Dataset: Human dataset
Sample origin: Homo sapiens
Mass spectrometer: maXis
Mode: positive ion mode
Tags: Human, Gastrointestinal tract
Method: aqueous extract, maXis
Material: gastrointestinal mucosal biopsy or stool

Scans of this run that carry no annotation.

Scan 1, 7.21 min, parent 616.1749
strong (>30%): 557.162 616.174
medium (5-30%): 558.164 559.168 614.180
weak (<5%): 498.146 499.159 543.148 555.168 556.156 556.173 557.238

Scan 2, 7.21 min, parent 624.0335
strong (>30%): 622.029
medium (5-30%): 540.005
weak (<5%): 393.969 455.986 475.993 477.986 558.015 624.033

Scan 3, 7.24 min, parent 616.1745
strong (>30%): 557.161 616.175
medium (5-30%): 558.165 559.166 614.180
weak (<5%): 498.151 499.148 543.143 543.155 555.166 556.165 599.168 601.152

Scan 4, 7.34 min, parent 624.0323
strong (>30%): 622.029
medium (5-30%): 540.005
weak (<5%): 393.970 413.975 455.985 475.993 477.989 541.007 558.016 624.032

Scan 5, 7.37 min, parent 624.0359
strong (>30%): 622.029
medium (5-30%): 477.988 540.005
weak (<5%): 393.971 413.976 455.987 475.991 558.015 624.033

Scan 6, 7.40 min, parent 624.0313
strong (>30%): 622.029
medium (5-30%): 540.005
weak (<5%): 393.970 413.976 415.970 455.986 475.993 477.988 558.015 624.032

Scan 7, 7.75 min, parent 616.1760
strong (>30%): 557.163 616.175
medium (5-30%): 555.168 556.172 558.165 614.194
weak (<5%): 114.960 137.063 174.036 187.022 209.948 269.071 285.984 298.879 307.207 313.223 330.361 333.378 335.164 369.186 402.829 405.859 435.771 437.191 477.107 539.994 543.158 559.176

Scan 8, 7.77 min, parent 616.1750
strong (>30%): 557.163 616.176
medium (5-30%): 136.073 555.159 558.160 614.183
weak (<5%): 120.087 139.029 183.007 195.886 228.936 243.122 285.140 351.332 362.911 393.406 400.054 434.331 437.193 440.792 446.998 457.915 459.279 498.163 498.196 540.000 541.861 557.230

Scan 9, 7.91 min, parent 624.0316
strong (>30%): 622.029
medium (5-30%): 477.987 540.005
weak (<5%): 393.968 413.976 455.986 475.991 558.015 624.032

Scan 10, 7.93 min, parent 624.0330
strong (>30%): 622.029
medium (5-30%): 477.989 540.005
weak (<5%): 393.970 413.976 415.971 455.987 475.993 558.013 624.030

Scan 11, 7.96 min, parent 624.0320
strong (>30%): 622.029
medium (5-30%): 477.988 540.006
weak (<5%): 393.970 415.973 455.986 475.990 541.009 558.016 624.035

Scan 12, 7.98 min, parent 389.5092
strong (>30%): 387.269
medium (5-30%): 97.968 136.121 138.060 149.016 188.916 190.959 196.946 201.892 202.982 215.870 218.913 230.921 249.918 265.939 271.076 282.917 297.982 308.993 317.989 322.877 332.815 345.241 355.113

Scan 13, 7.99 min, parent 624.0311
strong (>30%): 622.029
medium (5-30%): 477.990 540.007 558.015
weak (<5%): 393.970 455.988 475.993 624.033

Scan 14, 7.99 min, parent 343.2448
strong (>30%): 343.245
medium (5-30%): 81.026 110.075 118.930 129.000 137.992 153.128 158.928 163.998 170.931 184.204 186.215 186.916 188.919 196.946 197.919 201.002 202.209 225.958 255.951 276.863 277.961 280.965 304.865 305.024 305.233 312.835 340.902

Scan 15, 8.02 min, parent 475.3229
strong (>30%): 475.322
weak (<5%): 103.985 115.960 135.085 166.940 210.884 219.092 224.018 231.122 276.936 278.874 286.874 292.834 292.963 293.979 321.205 327.002 336.854 346.810 360.920 371.274 376.998 382.439 389.292 397.975 412.368 414.768 472.943

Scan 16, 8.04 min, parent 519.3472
strong (>30%): 519.347
medium (5-30%): 184.072
weak (<5%): 104.108 125.006 128.986 185.083 191.876 207.057 210.924 229.036 258.114 294.997 316.960 318.852 347.400 358.768 360.036 366.877 373.886 375.967 376.461 391.006 395.906 403.189 409.411 475.960 476.286 502.984

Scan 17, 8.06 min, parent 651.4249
strong (>30%): 651.425
weak (<5%): 117.858 152.061 155.075 171.111 228.997 267.109 295.161 310.843 324.893 336.032 353.940 364.050 380.394 394.868 409.015 419.324 460.398 462.939 468.749 474.511 479.841 510.240 542.839 547.094 601.315 625.309 645.860

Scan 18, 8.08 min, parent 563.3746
strong (>30%): 563.374
weak (<5%): 129.110 136.932 176.891 183.086 189.047 218.895 219.909 258.962 265.819 274.897 289.973 291.888 316.372 316.889 336.375 349.785 371.895 375.863 385.946 388.829 408.477 441.917 443.542 457.954 463.949 483.755 488.819

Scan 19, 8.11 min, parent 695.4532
strong (>30%): 695.451
medium (5-30%): 120.080 177.042 221.126 237.136 277.871 284.042 292.170 330.404 353.050 354.214 363.332 375.199 405.211 421.944 427.387 445.224 456.890 461.560 547.043 557.914 561.304 579.005 582.363 594.790 602.018 622.032 662.674

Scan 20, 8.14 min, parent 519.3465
strong (>30%): 184.074 519.346
medium (5-30%): 104.107 105.106 112.998 133.068 160.924 185.068 233.971 261.969 266.868 311.190 324.914 330.886 344.959 350.359 369.837 391.199 391.935 404.040 406.320 406.950 413.816 457.232 460.769 462.103 479.150 510.892

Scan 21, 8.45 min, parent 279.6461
strong (>30%): 104.105 112.991 118.918 124.997 136.929 154.940 162.944 166.061 180.958 184.071
medium (5-30%): 119.931 120.064 121.017 131.001 167.042 184.947 185.077 192.959 198.969 203.189 208.113 210.964 223.144 224.101 226.019 228.977 250.094 258.042

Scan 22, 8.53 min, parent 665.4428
strong (>30%): 665.442
medium (5-30%): 622.028
weak (<5%): 182.018 228.900 281.075 318.273 325.888 387.653 394.299 407.251 407.846 408.718 428.828 429.769 449.189 449.940 453.150 458.832 478.020 487.791 520.315 554.962 558.017 581.561 601.986 620.397 623.020 663.505

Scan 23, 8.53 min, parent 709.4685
strong (>30%): 709.468
weak (<5%): 120.084 129.103 131.083 169.099 181.090 181.214 219.148 221.141 228.134 267.093 288.136 308.238 310.204 311.043 338.152 425.866 436.146 490.502 501.503 550.279 564.000 593.438 621.265 622.056 631.311 670.103 705.774

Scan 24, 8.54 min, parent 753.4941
strong (>30%): 753.493
medium (5-30%): 120.078
weak (<5%): 110.069 201.121 209.099 219.148 226.141 249.161 269.786 349.343 391.128 411.213 426.289 444.293 459.250 470.207 503.189 520.764 529.997 566.925 567.273 568.855 572.807 618.668 622.030 660.202 707.864 713.397

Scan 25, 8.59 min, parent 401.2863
strong (>30%): 401.287
medium (5-30%): 115.962 117.961 247.926
weak (<5%): 98.962 116.972 121.955 126.965 131.972 133.972 159.967 162.964 179.975 251.895 274.933 291.942 294.949 309.948 311.948 330.991 333.946 347.996 351.953 355.953 371.964 373.962 391.977 395.967

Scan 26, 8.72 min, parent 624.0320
strong (>30%): 622.029
medium (5-30%): 540.005
weak (<5%): 393.970 455.987 475.993 477.989 558.015 624.033

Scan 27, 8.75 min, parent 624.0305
strong (>30%): 622.028
medium (5-30%): 540.005
weak (<5%): 393.971 415.974 475.994 477.988 541.004 558.015 624.033

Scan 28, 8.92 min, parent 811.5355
strong (>30%): 811.533
medium (5-30%): 104.109 129.104
weak (<5%): 101.071 120.086 184.073 186.084 222.083 255.025 284.160 288.183 307.096 316.096 322.701 400.886 426.256 461.248 478.266 483.081 484.223 511.680 516.780 522.343 565.352 571.868 655.883 678.553 712.430

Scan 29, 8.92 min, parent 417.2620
strong (>30%): 277.987 338.675 415.307 415.758 417.263
medium (5-30%): 115.958 134.087 136.928 139.027 184.074 189.042 200.999 213.162 229.039 234.069 249.899 251.027 307.113 315.658 322.094 322.133 365.985 414.249

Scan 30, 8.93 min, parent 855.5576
strong (>30%): 855.563
medium (5-30%): 120.079 129.102 138.057 385.059 494.176 626.868 659.138 669.593 717.437 764.454 765.175 838.111
weak (<5%): 187.071 218.083 272.116 302.202 378.061 399.238 483.252 512.171 527.741 542.338 571.269 644.111 660.826 768.553 849.662

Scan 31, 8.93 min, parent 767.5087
strong (>30%): 767.508
weak (<5%): 104.108 107.966 129.098 136.077 147.122 152.069 184.077 209.153 349.116 370.143 377.156 460.483 467.241 486.350 507.452 508.192 518.223 521.282 524.363 557.200 568.285 612.732 624.230 632.406 643.475 699.080 744.849

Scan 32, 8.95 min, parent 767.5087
strong (>30%): 767.508
weak (<5%): 104.107 115.090 159.095 184.069 200.140 285.688 286.129 297.168 301.075 310.916 369.038 377.185 386.005 398.213 449.737 480.220 496.271 548.045 582.214 619.371 620.630 622.003 623.325 661.389 738.718 749.342 764.300

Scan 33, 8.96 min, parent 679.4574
strong (>30%): 679.457
weak (<5%): 104.104 111.119 154.090 173.126 325.974 363.113 370.741 371.231 375.026 383.986 414.424 424.077 425.201 504.976 520.258 532.029 558.230 563.320 568.817 597.274 597.692 609.677 613.314 617.159 619.679 621.811 622.025

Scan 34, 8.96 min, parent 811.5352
strong (>30%): 811.531
medium (5-30%): 104.108 120.082 185.165 209.119 325.212 418.729 515.957 601.854 703.755 746.778
weak (<5%): 141.062 154.053 157.129 224.111 243.133 313.193 320.150 344.176 393.213 398.193 482.250 500.300 560.346 641.392 654.324 658.245 739.703

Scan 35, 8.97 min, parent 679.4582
strong (>30%): 679.457
weak (<5%): 104.105 120.081 162.945 184.073 230.010 248.062 262.077 278.094 340.964 373.078 375.859 386.850 400.409 422.117 437.356 482.836 486.828 495.885 497.327 545.518 570.228 583.660 584.897 596.676 608.380 622.034 641.331

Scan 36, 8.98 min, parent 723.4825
strong (>30%): 723.484
weak (<5%): 95.064 98.021 101.069 129.106 130.064 141.100 155.078 231.152 311.194 321.923 341.119 367.212 368.193 408.912 429.822 433.192 478.974 515.889 547.155 557.421 563.806 578.163 579.145 586.626 615.499 622.034 644.021

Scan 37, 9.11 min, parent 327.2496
strong (>30%): 327.250
medium (5-30%): 171.051 190.050 202.866 204.955 210.090 214.160 215.093 223.923 229.144 266.963 284.237 297.117 305.209
weak (<5%): 115.965 148.034 154.941 160.122 167.089 205.012 211.031 223.861 249.107 257.236 258.230 264.957 268.953 319.794

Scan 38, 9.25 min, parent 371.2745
strong (>30%): 371.274
medium (5-30%): 136.922 190.934 197.902 201.183 229.892 233.880 239.890 243.941 247.933 252.938 254.928 257.249 261.061 270.979 271.946 274.959 288.978 341.225

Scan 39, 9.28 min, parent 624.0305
strong (>30%): 622.029
medium (5-30%): 477.989 540.004
weak (<5%): 393.970 455.986 558.016 624.032

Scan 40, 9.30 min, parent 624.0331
strong (>30%): 622.028
medium (5-30%): 477.988 540.005
weak (<5%): 393.969 413.978 455.987 475.992 541.008 558.014 624.030

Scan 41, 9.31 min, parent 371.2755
strong (>30%): 371.277
medium (5-30%): 100.970 149.138 154.941 158.928 244.941 247.935 269.935 285.954 290.983 294.201 298.989 300.975 332.927 341.233 351.957 360.871

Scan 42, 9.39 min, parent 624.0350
strong (>30%): 622.028
medium (5-30%): 540.005
weak (<5%): 393.970 455.987 475.992 477.988 558.014 624.030

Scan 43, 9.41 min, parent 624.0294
strong (>30%): 622.029
medium (5-30%): 540.004
weak (<5%): 393.970 413.976 455.987 475.992 477.989 558.017 624.032

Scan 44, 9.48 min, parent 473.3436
strong (>30%): 473.341
medium (5-30%): 150.944 174.954 195.154 204.964 209.015 214.891 236.912 237.041 247.871 262.836 264.944 291.137 304.035 305.160 309.031 313.959 314.129 331.190 347.077 359.043 369.145 392.909 405.162 410.688 410.903 419.072 424.167

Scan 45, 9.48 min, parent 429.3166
strong (>30%): 429.315
medium (5-30%): 100.941 117.958 146.934 156.977 168.983 170.861 179.906 185.013 187.908 190.995 203.865 205.808 223.959 258.095 276.873 277.072 277.188 293.866 303.913 327.218 330.823 341.214 346.925 355.125 362.866 378.878 381.995

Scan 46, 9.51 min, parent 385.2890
strong (>30%): 385.290
medium (5-30%): 96.989 124.001 133.065 145.015 155.053 158.928 216.915 248.926 250.003 251.983 259.090 263.072 265.988 268.894 270.889 274.827 283.161 289.987 296.075 305.929 313.159 315.700 323.854 341.244 347.007 347.081 371.972

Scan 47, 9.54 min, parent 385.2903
strong (>30%): 385.290
medium (5-30%): 102.932 133.078 152.056 185.032 192.892 201.090 215.104 222.015 242.939 251.939 258.998 272.125 273.141 290.143 292.902 299.991 301.009 301.071 310.001 312.156 314.847 316.982 324.327 329.884 337.204 339.228 343.223

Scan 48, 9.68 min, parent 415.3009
strong (>30%): 415.300
medium (5-30%): 117.140 153.020 158.093 175.146 181.031 212.088 216.970 225.038 238.905 255.013 256.929 257.242 278.934 286.914 292.058 295.922 311.910 313.197 314.877 316.918 321.234 326.067 335.832 341.236 343.911 357.217 390.927

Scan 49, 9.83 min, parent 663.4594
strong (>30%): 622.036 663.462
medium (5-30%): 102.064 133.087 161.045 161.958 182.123 184.076 184.110 229.159 290.166 310.334 336.415 343.754 446.763 455.177 462.069 506.140 506.610 508.197 516.106 523.083 523.202 532.419 532.989 569.169 589.802 631.541

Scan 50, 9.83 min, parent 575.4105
strong (>30%): 575.411
medium (5-30%): 135.110 160.929 184.077 216.921 229.108 265.923 293.908 305.313 339.214 340.072 367.941 375.003 392.905 402.023 450.367 458.900 469.465 479.985 492.925 499.980 505.026 514.292 523.042 529.704 542.134 572.326 573.493

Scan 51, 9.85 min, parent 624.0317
strong (>30%): 622.028
medium (5-30%): 477.989 540.006
weak (<5%): 331.952 393.971 413.976 415.970 455.987 475.993 558.015 624.032
